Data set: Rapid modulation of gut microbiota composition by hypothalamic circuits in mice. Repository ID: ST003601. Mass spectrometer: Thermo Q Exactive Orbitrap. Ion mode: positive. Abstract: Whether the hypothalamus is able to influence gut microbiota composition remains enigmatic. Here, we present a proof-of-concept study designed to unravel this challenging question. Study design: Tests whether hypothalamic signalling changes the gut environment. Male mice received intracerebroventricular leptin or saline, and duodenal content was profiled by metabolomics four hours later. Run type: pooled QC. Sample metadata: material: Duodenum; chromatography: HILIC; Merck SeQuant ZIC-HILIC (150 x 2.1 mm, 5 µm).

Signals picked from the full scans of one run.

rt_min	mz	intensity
9.74	486.291	1.4e5
9.74	187.108	1.4e5
9.74	130.061	1.3e5
9.74	401.275	1.2e5
9.74	409.244	1.0e5
9.74	476.306	1.0e5
9.74	129.077	1.0e5
9.74	102.066	9.2e4
9.74	492.245	8.1e4
9.74	168.123	6.6e4
9.80	116.082	6.6e5
9.80	334.197	3.0e5
9.80	139.050	2.7e5
9.80	389.182	2.1e5
9.80	60.081	2.0e5
9.80	462.236	1.8e5
9.80	402.234	1.3e5
9.80	142.110	9.0e4
9.80	129.066	8.9e4
9.80	502.286	6.5e4
9.85	294.144	1.0e6
9.85	261.144	6.3e5
9.85	343.197	4.4e5
9.85	142.123	4.0e5
9.85	587.303	3.5e5
9.85	198.097	2.6e5
9.85	447.244	2.5e5
9.85	106.053	1.1e5
9.85	344.181	1.0e5
9.85	83.073	3.8e4
9.90	191.105	1.2e6
9.90	290.171	1.1e6
9.90	84.057	8.3e5
9.90	324.155	7.5e5
9.90	121.065	6.7e5
9.90	331.197	5.9e5
9.90	118.065	5.5e5
9.90	419.250	2.4e5
9.90	430.265	2.0e5
9.90	82.053	1.0e5
9.90	108.057	8.3e4
9.90	517.297	6.4e4
9.96	414.234	2.1e5
10.01	118.073	9.4e5
10.01	328.320	9.7e4
10.06	257.147	8.2e5
10.06	253.118	7.9e5
10.06	176.139	5.9e5
10.06	156.042	4.8e5
10.06	133.099	3.8e5
10.06	231.145	3.6e5
10.06	234.149	2.8e5
10.06	92.110	2.3e5
10.06	92.002	1.9e5
10.06	192.102	1.6e5
10.11	70.065	9.4e5
10.11	145.108	7.0e5
10.11	132.107	6.1e5
10.11	132.096	5.9e5
10.11	83.058	5.5e5
10.11	132.106	4.5e5
10.11	134.106	4.1e5
10.11	132.142	2.7e5
10.11	200.164	2.4e5
10.11	117.102	2.2e5
10.11	134.108	2.2e5
10.11	186.149	2.0e5
10.11	113.071	1.9e5
10.11	780.206	1.2e5
10.17	177.134	1.1e6
10.17	245.160	9.2e5
10.17	116.105	8.0e5
10.17	317.181	7.4e5
10.17	79.029	6.9e5
10.17	132.097	6.1e5
10.17	152.070	6.0e5
10.17	233.149	3.3e5
10.17	280.129	2.3e5
10.17	104.053	1.3e5
10.17	220.133	1.1e5
10.17	521.511	1.0e5
10.22	161.092	1.1e6
10.22	75.076	8.8e5
10.22	143.081	7.0e5
10.22	133.032	6.3e5
10.22	79.990	5.8e5
10.22	96.064	5.5e5
10.22	152.054	4.1e5
10.22	148.097	2.2e5
10.22	129.104	2.1e5
10.22	206.117	2.0e5
10.22	302.171	1.9e5
10.22	172.133	1.9e5
10.22	417.234	1.8e5
10.22	153.066	1.5e5
10.22	212.095	1.4e5
10.22	344.227	1.4e5
10.22	106.050	1.1e5
10.22	96.057	1.0e5
10.22	87.100	9.7e4
10.22	517.297	8.6e4
10.27	76.076	1.2e6
10.27	141.066	1.2e6
10.27	82.048	1.1e6
10.27	246.144	7.2e5
10.27	407.159	3.2e5
10.27	231.170	1.5e5
10.27	387.260	1.4e5
10.27	148.060	1.2e5
10.27	129.066	1.0e5
10.27	322.143	9.0e4
10.27	352.320	8.7e4
10.27	97.040	8.1e4
10.27	68.050	7.2e4
10.27	130.061	7.0e4
10.33	196.097	4.6e5
10.33	334.139	3.8e5
10.33	247.129	3.5e5
10.33	105.068	2.4e5
10.33	290.160	1.4e5
10.33	391.218	1.2e5
10.33	130.050	6.2e4
10.38	128.071	1.0e6
10.38	67.042	6.5e5
10.38	66.034	2.8e5
10.38	515.282	2.6e5
10.38	373.207	2.3e5
10.38	81.042	1.9e5
10.38	377.203	1.4e5
10.38	316.186	8.7e4
10.38	81.064	7.9e4
10.38	555.313	7.8e4
10.38	86.024	5.5e4
10.43	94.053	7.1e5
10.43	108.068	6.9e5
10.43	221.170	3.8e5
10.43	320.181	3.7e5
10.43	106.086	3.7e5
10.43	134.081	2.5e5
10.43	116.107	2.5e5
10.43	132.066	2.4e5
10.43	142.123	2.3e5
10.43	575.280	1.1e5
10.43	81.025	8.0e4
10.43	343.197	7.5e4
10.49	138.091	1.2e6
10.49	70.065	1.0e6
10.49	162.059	9.8e5
10.49	121.065	6.7e5
10.49	164.092	6.7e5
10.49	180.087	6.5e5
10.49	357.249	6.2e5
10.49	121.084	2.6e5
10.49	129.105	2.3e5
10.49	616.329	2.1e5
10.49	85.028	1.8e5
10.49	144.081	1.6e5
10.49	157.109	1.6e5
10.49	100.112	1.4e5
10.49	213.123	1.4e5
10.49	357.213	1.2e5
10.49	103.054	8.3e4
10.54	162.056	1.1e6
10.54	162.124	1.0e6
10.54	103.039	8.8e5
10.54	162.100	7.2e5
10.54	243.183	6.3e5
10.54	127.050	6.3e5
10.54	184.094	5.2e5
10.54	83.058	4.9e5
10.54	144.065	3.3e5
10.54	150.076	2.9e5
10.54	83.081	2.8e5
10.54	60.081	2.8e5
10.54	317.181	2.3e5
10.54	318.166	1.9e5
10.54	432.245	1.9e5
10.54	69.045	1.9e5
10.54	151.096	1.0e5
10.54	217.155	1.0e5
10.54	83.066	7.6e4
10.54	126.091	6.6e4
10.54	73.088	5.9e4
10.59	219.134	9.1e5
10.59	260.160	5.8e5
10.59	276.155	3.1e5
10.59	310.176	2.0e5
10.64	303.166	3.8e5
10.70	122.096	6.7e5
10.70	80.987	5.7e5
10.70	88.112	4.9e5
10.70	111.044	3.0e5
10.70	125.107	2.9e5
10.70	75.057	2.7e5
10.70	102.066	2.7e5
10.70	111.092	2.6e5
10.70	121.016	2.3e5
10.70	96.044	2.0e5
10.75	187.108	8.1e5
10.75	79.970	4.9e5
